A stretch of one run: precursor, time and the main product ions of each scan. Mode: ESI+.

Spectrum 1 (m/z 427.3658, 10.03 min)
strong (>30%): 165.090 203.107
medium (5-30%): 149.095 151.075 166.095 177.090 189.092 189.127 190.098 191.111 204.115 205.121 217.125 231.136
weak (<5%): 109.101 137.097 178.093 232.141

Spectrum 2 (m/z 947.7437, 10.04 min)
strong (>30%): 484.352 485.359
medium (5-30%): 486.362
weak (<5%): 321.279 487.367

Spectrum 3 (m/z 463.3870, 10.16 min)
strong (>30%): 165.089 205.122
medium (5-30%): 151.074 164.078 166.097 175.111 178.095 190.095 203.109 206.125 225.042 426.351 444.363 445.359
weak (<5%): 149.079 163.148 177.090 189.092

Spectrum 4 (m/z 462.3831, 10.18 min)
strong (>30%): 165.090 205.122
medium (5-30%): 166.098 167.098 177.096 178.100 187.107 189.128 203.107 206.125 299.063 444.360
weak (<5%): 153.087 164.085 191.105 203.077 215.145 225.042

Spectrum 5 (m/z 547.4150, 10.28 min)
strong (>30%): 311.189 329.200
medium (5-30%): 293.180 312.193 330.202
weak (<5%): 294.186 313.189 334.206 352.214

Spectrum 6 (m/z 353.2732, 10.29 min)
strong (>30%): 130.999 142.998 174.989 176.985 185.010 187.005 189.005 191.001 199.026 203.021
medium (5-30%): 132.996 140.988 157.017 167.038 170.991 171.031 172.990 181.052

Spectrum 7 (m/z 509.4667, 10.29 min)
strong (>30%): 121.101 135.116 142.027 149.133 219.209 237.220
medium (5-30%): 95.084 97.100 107.085 109.098 111.078 123.116 150.136 161.134 163.145 220.215 238.224 256.264

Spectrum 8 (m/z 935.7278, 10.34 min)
strong (>30%): 475.236 477.230 479.352 480.352
medium (5-30%): 476.239 478.239 479.229 481.358 611.462
weak (<5%): 142.028 151.148 241.198 313.148 333.243 335.266 440.296 497.328 621.478

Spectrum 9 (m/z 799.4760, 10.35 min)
strong (>30%): 491.262 523.252 549.271
medium (5-30%): 123.036 184.071 191.184 311.163 311.189 323.200 329.196 381.196 440.292 473.232 492.268 519.291 523.154 701.394 797.448

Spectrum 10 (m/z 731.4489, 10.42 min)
strong (>30%): 184.071 453.205 519.288
medium (5-30%): 135.116 138.055 143.083 149.136 173.126 197.027 229.162 235.128 335.262 336.259 350.287 396.188 454.214 520.295 622.034

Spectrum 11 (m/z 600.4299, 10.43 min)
strong (>30%): 145.100 157.101 165.090 171.116 185.132 197.132 203.143 221.153 233.154 237.148 303.197 352.240
medium (5-30%): 121.100 133.099 143.085 151.076 159.115 209.133

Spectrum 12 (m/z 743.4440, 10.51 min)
strong (>30%): 184.073 465.207 466.218 519.289
medium (5-30%): 84.052 149.114 171.117 185.031 201.160 269.108 281.179 289.118 305.210 306.274 331.216 335.256 520.305

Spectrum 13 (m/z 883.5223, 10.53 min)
strong (>30%): 627.271 659.364 660.363
medium (5-30%): 125.060 465.215 627.464 628.281 629.259

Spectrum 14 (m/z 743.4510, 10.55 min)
strong (>30%): 465.209 519.290
medium (5-30%): 93.065 147.113 207.137 247.127 261.222 335.262 466.205 520.298 581.394
weak (<5%): 97.098 145.050 184.075 243.076 281.179 336.262 497.315

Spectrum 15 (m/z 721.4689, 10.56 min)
strong (>30%): 147.116 207.137 281.175 335.259 541.388
medium (5-30%): 93.071 105.068 107.086 119.083 121.101 159.115 161.130 171.117 189.124 261.220 282.179 336.265 542.391

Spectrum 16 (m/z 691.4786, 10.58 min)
strong (>30%): 184.073
medium (5-30%): 185.075 311.143 373.278 633.455 674.475
weak (<5%): 293.214

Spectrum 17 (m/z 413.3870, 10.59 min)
strong (>30%): 149.095 189.127
medium (5-30%): 150.099 174.104 175.111 190.131 203.144
weak (<5%): 121.099

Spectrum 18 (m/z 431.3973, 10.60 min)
strong (>30%): 149.095 189.128
medium (5-30%): 150.100 175.111 190.131 203.139

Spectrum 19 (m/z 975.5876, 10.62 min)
strong (>30%): 281.186 295.095 333.241 380.195 549.248 681.357 682.361 697.334 814.512

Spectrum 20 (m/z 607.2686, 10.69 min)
strong (>30%): 547.230 548.237
medium (5-30%): 109.102 137.138 145.098 269.168 446.238 475.214 476.215 478.236 488.231 502.238 503.243 534.230 547.168 548.149 549.243 605.436

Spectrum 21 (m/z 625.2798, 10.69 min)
strong (>30%): 622.029 623.032
medium (5-30%): 477.989 540.006
weak (<5%): 331.953 393.969 413.977 415.973 455.988 475.995 541.007 558.017

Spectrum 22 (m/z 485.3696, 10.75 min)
strong (>30%): 321.276 322.282
medium (5-30%): 483.340 483.383
weak (<5%): 165.090 186.060 209.077 299.144 319.264 323.275

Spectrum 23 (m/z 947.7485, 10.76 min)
strong (>30%): 484.352 485.361 486.361
medium (5-30%): 483.346 487.367
weak (<5%): 321.273 337.169 485.289

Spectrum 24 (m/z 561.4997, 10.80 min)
strong (>30%): 109.100 111.116 133.101 161.133 245.226 263.236
medium (5-30%): 95.083 107.085 119.083 121.103 123.116 135.116 147.117 149.134 151.114 163.149 175.150 179.143

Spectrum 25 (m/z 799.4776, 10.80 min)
strong (>30%): 491.263 549.269
medium (5-30%): 93.069 307.229 331.188 332.192 337.163 492.264 493.277 519.296 521.238 521.322 522.243 522.326 550.266 637.411 671.483 796.525

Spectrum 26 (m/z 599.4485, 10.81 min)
strong (>30%): 337.205
medium (5-30%): 145.101 157.099 165.091 171.115 185.132 203.145 221.154 303.198 319.194 320.196 338.207 352.242 355.216
weak (<5%): 195.116 207.139 237.151 520.355

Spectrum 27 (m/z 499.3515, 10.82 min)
strong (>30%): 107.087 140.069 179.109 202.986 203.182 222.116 229.187 273.071 307.245 313.180 337.213 481.316 497.356

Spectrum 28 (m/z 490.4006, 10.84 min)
strong (>30%): 109.104 134.059 135.063 135.116 146.058 161.132 186.135 192.052 206.080 213.164 283.113 321.254 428.352
medium (5-30%): 214.118 339.270 342.328 400.362 446.356

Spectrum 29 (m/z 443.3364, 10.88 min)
strong (>30%): 149.096 188.072
medium (5-30%): 109.102 146.060 150.100 159.092 165.092 189.072 339.219
weak (<5%): 119.079 121.100 132.079 145.101 147.064 175.141 177.165 205.098 215.176

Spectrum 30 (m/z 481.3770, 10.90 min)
strong (>30%): 123.118 149.093 176.026 210.864 321.269 451.349 465.331 479.229 479.360 479.406

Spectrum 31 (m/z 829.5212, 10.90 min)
strong (>30%): 519.295 551.281
medium (5-30%): 269.144 333.206 335.257 337.273 377.238 500.333 520.287 811.578

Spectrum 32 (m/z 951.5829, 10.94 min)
strong (>30%): 219.174 335.258 349.235 609.449
medium (5-30%): 133.100 149.096 186.077 220.176 275.200 293.216 313.270 336.261 350.241 610.455
weak (<5%): 121.095 149.131 159.115 609.383

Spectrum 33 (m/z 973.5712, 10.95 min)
strong (>30%): 659.244 681.344 682.350 969.580 970.579 971.602
medium (5-30%): 218.096 347.093

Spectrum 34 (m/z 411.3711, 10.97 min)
strong (>30%): 105.069 107.084 109.099 119.084 121.098 133.101 135.114 145.101 147.116 149.131 161.132 175.147 177.166 187.149 189.161 191.178 201.163 203.180

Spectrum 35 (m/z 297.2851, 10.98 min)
strong (>30%): 93.069 95.084 97.063 97.099 107.085 109.100 121.100 135.115 149.131
medium (5-30%): 91.053 111.078 139.112 153.127 163.148 177.164 191.181 247.241 265.254

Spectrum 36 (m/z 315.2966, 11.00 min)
strong (>30%): 93.070 95.084 97.066 107.084 109.100 121.099 135.115 149.132 191.179
medium (5-30%): 81.068 97.100 111.081 111.115 125.096 139.112 163.148 247.240 265.253

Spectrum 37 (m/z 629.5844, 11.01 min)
strong (>30%): 247.242 265.252 297.278
medium (5-30%): 97.099 121.099 123.115 135.116 149.131 153.125 163.148 165.163 167.143 177.163 181.157 248.246 266.255 298.282 337.208

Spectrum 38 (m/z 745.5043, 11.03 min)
strong (>30%): 259.206 307.227 333.242 583.436 584.439
medium (5-30%): 119.086 121.100 133.101 145.100 147.116 149.131 159.115 173.132 185.134 213.163 231.175 241.194 308.228

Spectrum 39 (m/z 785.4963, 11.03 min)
strong (>30%): 184.073 403.280 491.259 535.285
medium (5-30%): 107.088 185.044 215.178 243.086 307.223 335.257 371.251 469.281 492.262 507.251 519.297 536.300
weak (<5%): 179.142 537.294

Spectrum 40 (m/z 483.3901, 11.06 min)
strong (>30%): 187.033 453.368 454.373 481.367
medium (5-30%): 109.099 181.118 186.091 211.144

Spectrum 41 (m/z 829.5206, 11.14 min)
strong (>30%): 333.206 519.292 520.292 551.282
medium (5-30%): 101.024 149.134 261.230 334.202 453.205 497.305 507.406 521.314 552.283 552.318 651.437 668.479 708.828 731.425

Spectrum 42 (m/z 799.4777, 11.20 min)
strong (>30%): 331.191 491.265 492.261 549.270 701.384 781.435 782.447
medium (5-30%): 127.015 184.069 217.116 243.082 306.279 337.165 437.192 531.255 625.442 701.302 702.397

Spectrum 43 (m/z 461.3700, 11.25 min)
strong (>30%): 149.095
medium (5-30%): 150.099 165.090
weak (<5%): 95.087 109.099 121.101 177.088 201.125 205.124

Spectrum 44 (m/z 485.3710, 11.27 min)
strong (>30%): 465.332 483.301 483.341
medium (5-30%): 123.043 165.097 177.089 214.140 466.348

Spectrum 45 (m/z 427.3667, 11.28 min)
strong (>30%): 165.091 191.106
medium (5-30%): 137.094 149.095 151.075 159.117 163.070 163.112 166.092 175.116 177.091 187.144 189.089 203.104 205.120 215.176 217.123 219.138

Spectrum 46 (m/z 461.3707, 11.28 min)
strong (>30%): 149.095 165.090
medium (5-30%): 137.094 150.100 163.110 166.095 175.113 177.090 189.090 189.125 191.104 203.106 203.140 205.121 219.137 231.136 427.355
weak (<5%): 201.128

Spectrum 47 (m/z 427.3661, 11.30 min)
strong (>30%): 165.090
medium (5-30%): 137.094 149.095 163.111 166.094 175.110 177.089 187.111 189.091 191.107 203.107 203.140 205.121 217.122 219.137 231.137
weak (<5%): 201.126 206.127

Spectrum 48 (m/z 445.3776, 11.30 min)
strong (>30%): 149.096 165.090
medium (5-30%): 137.096 163.111 166.094 175.110 177.091 189.090 191.106 203.105 205.120 217.122 219.135 231.139
weak (<5%): 171.115 189.130 233.153 427.354

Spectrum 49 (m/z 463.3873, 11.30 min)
strong (>30%): 165.090
medium (5-30%): 149.095 163.112 166.094 175.111 177.090 191.106 203.106 205.121 219.138 231.138 427.357
weak (<5%): 137.094 189.089 189.127 201.127 203.143 217.122

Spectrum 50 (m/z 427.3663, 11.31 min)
strong (>30%): 165.091
medium (5-30%): 137.095 149.095 163.111 166.094 175.111 177.090 189.091 191.107 203.106 205.121 219.138
weak (<5%): 135.079 187.112 189.127 201.126 203.142 231.138

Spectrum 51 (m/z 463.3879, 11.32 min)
strong (>30%): 165.090
medium (5-30%): 149.095 163.111 166.093 175.111 177.090 191.105 203.106 205.122 219.138 231.138 427.356
weak (<5%): 189.091 189.127 201.128 203.143 206.125 217.122

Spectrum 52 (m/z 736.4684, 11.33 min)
strong (>30%): 165.090 179.048 308.092
medium (5-30%): 162.021 166.091 180.052 233.058 291.067 309.093 310.092
weak (<5%): 181.042 184.071 189.030 205.125 245.059 428.364 429.372 605.396

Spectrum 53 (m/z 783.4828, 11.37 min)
strong (>30%): 184.073
medium (5-30%): 185.077 211.140 313.270 315.189 355.262 356.264 357.269 485.367 491.268 492.258 507.237 519.296 533.267 780.548 781.558
weak (<5%): 146.981 779.555

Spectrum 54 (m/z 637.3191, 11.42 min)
strong (>30%): 337.023 393.086 525.180 581.241 582.245
medium (5-30%): 147.116 239.047 394.088 469.117 526.184 583.244
weak (<5%): 133.099 227.045 295.109 338.027 449.153

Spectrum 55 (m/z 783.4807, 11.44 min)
strong (>30%): 184.073 491.261
medium (5-30%): 185.076 230.116 315.201 335.260 492.237 492.272 507.256 533.269
weak (<5%): 101.026 119.084 307.219 339.268 358.276 519.297 534.256 780.537

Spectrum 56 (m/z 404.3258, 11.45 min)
strong (>30%): 120.080
medium (5-30%): 103.052 121.082 166.087
weak (<5%): 109.062 117.956 131.049 137.057 149.055 158.999 167.090 184.075 185.128 225.053 230.968 305.142 331.926 393.974

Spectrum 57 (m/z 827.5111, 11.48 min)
strong (>30%): 93.072 127.033 169.134 184.078 246.904 259.072 305.982 306.984 399.323 435.280 519.261 520.298 549.269 566.544 825.471 825.512

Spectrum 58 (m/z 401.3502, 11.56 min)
strong (>30%): 137.059 177.091
medium (5-30%): 109.064 138.063 163.075 191.107
weak (<5%): 121.064 149.096 151.076 178.094

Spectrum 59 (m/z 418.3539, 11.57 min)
strong (>30%): 137.060 177.091 400.334
medium (5-30%): 136.050 138.065 139.071 150.068 163.077 175.076 178.095 189.092 331.212 401.341 402.341
weak (<5%): 149.056 161.050 191.108 192.115

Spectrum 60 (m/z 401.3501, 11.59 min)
strong (>30%): 137.059 177.090
medium (5-30%): 138.063 163.075 191.107
weak (<5%): 109.063 149.095 151.075 178.094

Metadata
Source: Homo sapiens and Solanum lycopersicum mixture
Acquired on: maXis
Preparation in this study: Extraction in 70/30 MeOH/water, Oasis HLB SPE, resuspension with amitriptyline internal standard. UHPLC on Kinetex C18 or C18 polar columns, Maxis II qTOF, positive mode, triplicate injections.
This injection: material: mixture of human serum (NIST SRM 1950), human fecal extracts and tomato seedling extract; serum percent: 0; extract: 70/30 methanol/water, SPE Oasis HLB
Study: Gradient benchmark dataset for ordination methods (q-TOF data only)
